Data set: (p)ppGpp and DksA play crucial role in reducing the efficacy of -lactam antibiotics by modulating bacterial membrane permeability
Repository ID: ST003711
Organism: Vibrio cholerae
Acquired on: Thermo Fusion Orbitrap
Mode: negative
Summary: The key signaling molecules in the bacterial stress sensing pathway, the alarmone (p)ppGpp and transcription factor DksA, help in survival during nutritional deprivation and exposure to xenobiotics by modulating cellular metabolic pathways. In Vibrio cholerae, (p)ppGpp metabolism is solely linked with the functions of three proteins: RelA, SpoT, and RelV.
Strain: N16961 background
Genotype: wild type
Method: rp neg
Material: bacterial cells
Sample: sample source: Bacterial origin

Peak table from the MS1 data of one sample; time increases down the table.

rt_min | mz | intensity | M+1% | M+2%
8.11 | 185.0819 | 1.1e4 | - | -
8.11 | 254.9899 | 1.1e4 | - | -
8.11 | 198.9227 | 9.1e3 | - | -
8.11 | 90.9949 | 7.1e3 | - | -
8.11 | 387.1147 | 6.5e3 | - | -
8.11 | 244.9716 | 5.8e3 | - | -
8.11 | 233.8611 | 5.7e3 | - | -
8.11 | 146.9829 | 5.4e3 | - | -
8.11 | 101.9336 | 5.0e3 | - | -
8.14 | 261.1345 | 3.5e4 | - | -
8.14 | 286.9963 | 2.3e4 | - | -
8.14 | 183.0050 | 1.6e4 | - | -
8.14 | 193.0093 | 9.1e3 | - | -
8.14 | 486.9035 | 8.1e3 | - | -
8.14 | 324.0125 | 7.6e3 | - | -
8.14 | 260.9805 | 6.2e3 | - | -
8.17 | 294.9820 | 2.0e4 | - | -
8.17 | 297.1345 | 1.7e4 | - | -
8.17 | 462.8787 | 1.4e4 | - | -
8.17 | 147.9628 | 1.3e4 | - | -
8.17 | 213.0156 | 1.1e4 | - | -
8.17 | 388.8741 | 6.9e3 | - | -
8.17 | 453.8676 | 6.2e3 | - | -
8.20 | 277.9952 | 1.3e4 | - | -
8.20 | 237.0357 | 8.3e3 | - | -
8.20 | 367.9067 | 6.0e3 | - | -
8.23 | 292.0109 | 9.8e3 | - | -
8.23 | 224.9793 | 8.7e3 | - | -
8.23 | 275.0160 | 8.3e3 | - | -
8.23 | 248.9793 | 8.1e3 | - | -
8.23 | 229.0103 | 7.9e3 | - | -
8.23 | 193.0506 | 6.5e3 | - | -
8.23 | 595.8595 | 5.1e3 | - | -
8.26 | 287.0325 | 1.4e4 | - | -
8.26 | 172.8301 | 1.2e4 | - | -
8.26 | 219.0051 | 7.6e3 | - | -
8.26 | 331.0225 | 7.2e3 | - | -
8.26 | 305.0070 | 6.9e3 | - | -
8.26 | 277.0114 | 5.1e3 | - | -
8.29 | 207.0050 | 1.3e4 | - | -
8.29 | 393.8939 | 9.2e3 | - | -
8.29 | 257.0055 | 9.1e3 | - | -
8.29 | 479.8689 | 8.3e3 | - | -
8.29 | 260.0046 | 6.8e3 | - | -
8.29 | 185.0028 | 5.2e3 | - | -
8.29 | 233.9307 | 5.0e3 | - | -
8.32 | 248.9994 | 1.0e4 | - | -
8.32 | 302.9912 | 9.6e3 | - | -
8.32 | 321.9969 | 7.7e3 | - | -
8.32 | 303.0274 | 7.0e3 | - | -
8.34 | 293.0068 | 3.4e4 | - | -
8.34 | 197.9632 | 3.0e4 | - | -
8.34 | 309.9969 | 2.7e4 | - | -
8.34 | 235.0200 | 7.0e3 | - | -
8.34 | 164.9569 | 6.4e3 | - | -
8.34 | 267.0263 | 4.9e3 | - | -
8.34 | 146.9872 | 4.6e3 | - | -
8.37 | 291.9864 | 9.7e3 | - | -
8.37 | 282.9778 | 9.5e3 | - | -
8.37 | 325.9883 | 8.8e3 | - | -
8.37 | 372.9018 | 7.9e3 | - | -
8.37 | 524.8491 | 7.3e3 | - | -
8.37 | 329.0231 | 6.0e3 | - | -
8.40 | 304.9868 | 3.5e4 | - | -
8.40 | 208.9843 | 2.5e4 | - | -
8.40 | 236.9793 | 1.6e4 | - | -
8.40 | 261.0167 | 1.4e4 | - | -
8.40 | 243.1239 | 1.1e4 | - | -
8.40 | 422.9910 | 9.4e3 | - | -
8.40 | 277.0081 | 9.0e3 | - | -
8.40 | 385.8801 | 8.6e3 | - | -
8.40 | 307.0225 | 8.1e3 | - | -
8.40 | 239.0113 | 7.1e3 | - | -
8.40 | 401.0255 | 5.2e3 | - | -
8.43 | 224.9957 | 3.4e4 | - | -
8.43 | 319.0025 | 2.7e4 | - | -
8.43 | 367.0037 | 2.2e4 | - | -
8.43 | 204.9894 | 2.1e4 | - | -
8.43 | 300.9024 | 1.6e4 | - | -
8.43 | 205.0094 | 1.5e4 | - | -
8.43 | 349.0131 | 1.4e4 | - | -
8.43 | 166.9243 | 1.1e4 | - | -
8.43 | 395.0349 | 9.5e3 | - | -
8.43 | 178.9489 | 9.4e3 | - | -
8.43 | 301.0482 | 9.3e3 | - | -
8.43 | 281.0058 | 8.8e3 | - | -
8.46 | 259.9339 | 2.7e4 | - | -
8.46 | 255.9220 | 1.6e4 | - | -
8.46 | 334.9976 | 1.6e4 | - | -
8.46 | 272.9806 | 1.3e4 | - | -
8.46 | 418.9159 | 9.4e3 | - | -
8.46 | 288.9367 | 9.3e3 | - | -
8.46 | 440.8894 | 7.7e3 | - | -
8.46 | 393.9758 | 6.7e3 | - | -
8.49 | 305.0231 | 3.5e4 | - | -
8.49 | 326.9035 | 3.3e4 | - | -
8.49 | 190.9937 | 2.5e4 | - | -
8.49 | 395.9088 | 2.3e4 | - | -
8.49 | 319.0387 | 1.8e4 | - | -
8.49 | 354.0030 | 1.1e4 | - | -
8.49 | 154.9924 | 1.1e4 | - | -
8.52 | 268.9852 | 3.1e4 | - | -
8.52 | 307.0026 | 2.1e4 | - | -
8.52 | 255.0263 | 2.1e4 | - | -
8.52 | 186.9988 | 1.4e4 | - | -
8.52 | 352.9881 | 1.3e4 | - | -
8.52 | 463.8961 | 1.3e4 | - | -
8.52 | 170.9874 | 1.3e4 | - | -
8.52 | 531.8836 | 1.2e4 | - | -
8.52 | 451.0226 | 8.1e3 | - | -
8.52 | 599.8714 | 7.8e3 | - | -
8.52 | 257.9191 | 7.3e3 | - | -
8.52 | 332.9221 | 5.7e3 | - | -
8.52 | 269.0420 | 5.7e3 | - | -
8.55 | 274.9962 | 2.3e4 | - | -
8.55 | 91.0137 | 1.4e4 | - | -
8.55 | 401.8525 | 7.3e3 | - | -
8.55 | 364.9880 | 6.3e3 | - | -
8.58 | 242.9862 | 3.4e4 | - | -
8.58 | 121.9439 | 3.0e4 | - | -
8.58 | 286.9762 | 2.6e4 | - | -
8.58 | 321.0182 | 1.8e4 | - | -
8.58 | 365.0245 | 1.7e4 | - | -
8.58 | 243.0062 | 1.5e4 | - | -
8.58 | 253.0106 | 1.4e4 | - | -
8.58 | 233.0045 | 1.3e4 | - | -
8.58 | 315.0276 | 1.2e4 | - | -
8.58 | 327.9921 | 1.1e4 | - | -
8.58 | 530.8663 | 1.0e4 | - | -
8.58 | 444.9954 | 6.1e3 | - | -
8.61 | 288.9918 | 3.4e4 | - | -
8.61 | 300.9915 | 3.2e4 | - | -
8.61 | 325.0133 | 2.2e4 | - | -
8.61 | 174.9987 | 2.1e4 | - | -
8.61 | 371.9934 | 1.0e4 | - | -
8.61 | 347.0338 | 8.5e3 | - | -
8.61 | 360.9746 | 8.2e3 | - | -
8.61 | 229.8743 | 7.1e3 | - | -
8.61 | 274.9763 | 7.0e3 | - | -
8.64 | 333.0182 | 2.1e4 | - | -
8.64 | 227.0112 | 1.8e4 | - | -
8.64 | 582.8810 | 1.7e4 | - | -
8.64 | 285.0169 | 1.4e4 | - | -
8.64 | 195.0050 | 1.3e4 | - | -
8.64 | 316.8747 | 1.3e4 | - | -
8.64 | 572.8522 | 8.5e3 | - | -
8.64 | 459.0111 | 8.3e3 | - | -
8.64 | 357.9946 | 7.6e3 | - | -
8.67 | 223.0000 | 3.5e4 | - | -
8.67 | 271.0012 | 2.6e4 | - | -
8.67 | 236.9957 | 2.3e4 | - | -
8.67 | 146.9613 | 1.9e4 | - | -
8.67 | 175.9687 | 1.5e4 | - | -
8.67 | 350.9285 | 1.4e4 | - | -
8.67 | 243.9563 | 1.4e4 | - | -
8.67 | 90.9954 | 1.1e4 | - | -
8.67 | 370.8868 | 7.7e3 | - | -
8.67 | 427.0412 | 7.7e3 | - | -
8.70 | 278.9911 | 2.1e4 | - | -
8.70 | 263.0122 | 2.0e4 | - | -
8.70 | 301.0121 | 1.3e4 | - | -
8.70 | 309.0144 | 1.1e4 | - | -
8.73 | 339.0088 | 3.4e4 | - | -
8.73 | 289.0080 | 3.1e4 | - | -
8.73 | 252.9907 | 2.5e4 | - | -
8.73 | 294.9988 | 2.4e4 | - | -
8.73 | 342.0025 | 1.2e4 | - | -
8.73 | 284.9806 | 1.0e4 | - | -
8.73 | 379.0038 | 1.0e4 | - | -
8.73 | 343.9789 | 8.9e3 | - | -
8.73 | 543.2134 | 8.7e3 | - | -
8.73 | 159.0073 | 8.6e3 | - | -
8.76 | 311.0134 | 3.1e4 | - | -
8.76 | 324.9931 | 2.7e4 | - | -
8.76 | 202.9937 | 2.0e4 | - | -
8.76 | 218.9887 | 2.0e4 | - | -
8.76 | 228.9636 | 8.2e3 | - | -
8.76 | 249.9640 | 7.7e3 | - | -
8.79 | 757.1691 | 3.5e4 | 35 | -
8.79 | 292.9870 | 3.0e4 | - | -
8.79 | 417.0005 | 2.5e4 | - | -
8.79 | 269.0020 | 2.3e4 | - | -
8.79 | 368.8898 | 2.0e4 | - | -
8.79 | 300.9686 | 1.6e4 | - | -
8.79 | 298.9965 | 1.5e4 | - | -
8.79 | 265.0108 | 1.4e4 | - | -
8.79 | 379.9312 | 1.4e4 | - | -
8.79 | 270.9812 | 1.3e4 | - | -
8.79 | 247.0977 | 1.2e4 | - | -
8.79 | 527.8718 | 1.1e4 | - | -
8.79 | 251.0114 | 1.1e4 | - | -
8.79 | 364.8780 | 9.4e3 | - | -
8.79 | 357.0187 | 8.0e3 | - | -
8.79 | 219.0051 | 7.6e3 | - | -
8.79 | 425.0255 | 7.2e3 | - | -
8.82 | 303.0074 | 3.0e4 | - | -
8.82 | 323.9095 | 2.4e4 | - | -
8.82 | 514.8934 | 2.3e4 | - | -
8.82 | 257.0019 | 2.1e4 | - | -
8.82 | 327.0049 | 2.0e4 | - | -
